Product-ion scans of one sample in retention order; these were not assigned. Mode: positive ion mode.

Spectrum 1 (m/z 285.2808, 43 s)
99.045 10.3, 110.037 9.8, 134.831 12.8, 135.031 28.1, 152.057 100.0, 153.057 33.9, 157.086 12.1, 161.063 9.6, 203.945 10.7, 283.149 10.3

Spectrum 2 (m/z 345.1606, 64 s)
105.033 43.0, 112.034 16.5, 140.963 16.8, 153.032 16.0, 153.054 33.9, 163.075 100.0, 165.083 16.0, 183.099 86.9, 185.079 65.2, 209.074 19.4

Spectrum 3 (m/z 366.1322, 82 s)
167.071 31.7, 173.062 27.4, 183.098 100.0, 193.017 27.4, 207.059 45.2, 209.078 34.4, 233.149 28.0, 286.082 30.1, 311.176 27.4, 364.192 40.9

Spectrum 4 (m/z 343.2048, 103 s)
97.021 6.1, 105.032 13.1, 165.090 9.7, 171.996 5.6, 181.040 8.1, 181.085 5.7, 182.071 5.6, 183.099 100.0, 184.100 12.1, 223.082 5.6

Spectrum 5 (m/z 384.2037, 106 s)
94.040 17.4, 158.057 15.9, 183.099 76.8, 204.059 16.8, 209.074 21.8, 219.097 20.0, 219.177 17.9, 223.094 100.0, 224.090 36.2, 225.109 82.1

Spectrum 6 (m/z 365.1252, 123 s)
147.033 66.3, 163.074 76.9, 181.082 100.0, 183.101 76.0, 194.071 44.2, 207.103 73.1, 214.928 59.6, 216.041 51.0, 251.168 93.3, 335.158 48.1

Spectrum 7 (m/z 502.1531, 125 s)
143.851 39.7, 158.913 48.1, 181.082 39.7, 247.126 48.8, 317.072 60.3, 342.902 62.6, 343.241 42.7, 405.418 38.9, 488.177 39.7, 502.158 100.0

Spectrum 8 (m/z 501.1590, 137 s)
90.124 15.6, 179.067 13.8, 213.113 14.4, 298.092 14.7, 317.097 13.5, 369.123 20.2, 407.928 15.6, 455.224 14.7, 487.096 14.1, 501.158 100.0

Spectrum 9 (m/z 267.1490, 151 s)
125.061 91.8, 125.094 68.3, 145.060 65.9, 151.039 64.7, 192.046 67.1, 201.061 77.6, 209.116 75.3, 233.081 64.7, 249.116 100.0, 251.090 65.9

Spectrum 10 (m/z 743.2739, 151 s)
291.088 11.8, 353.121 15.0, 369.182 9.4, 383.134 100.0, 384.136 20.2, 389.150 8.8, 395.123 10.7, 397.150 13.8, 501.156 15.6, 561.142 8.8

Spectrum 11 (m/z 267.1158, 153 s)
145.064 31.1, 158.124 33.9, 181.052 30.6, 191.113 31.1, 207.104 37.2, 219.156 31.7, 237.046 30.0, 249.106 45.6, 265.142 56.7, 267.120 100.0

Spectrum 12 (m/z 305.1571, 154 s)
122.035 84.0, 131.083 15.2, 137.059 100.0, 138.068 25.8, 152.062 29.1, 153.070 26.6, 181.062 18.7, 197.067 13.7, 198.066 16.6, 305.159 36.2

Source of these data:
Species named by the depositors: Homo sapiens
MS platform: maXis
Study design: Swab samples were collected from a laptop surface and analysed by LC-MS/MS to profile surface chemistry.
Preparation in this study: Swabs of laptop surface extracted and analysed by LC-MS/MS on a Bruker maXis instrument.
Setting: laptop surface
Material: laptop surface swab
Title: laptop v3
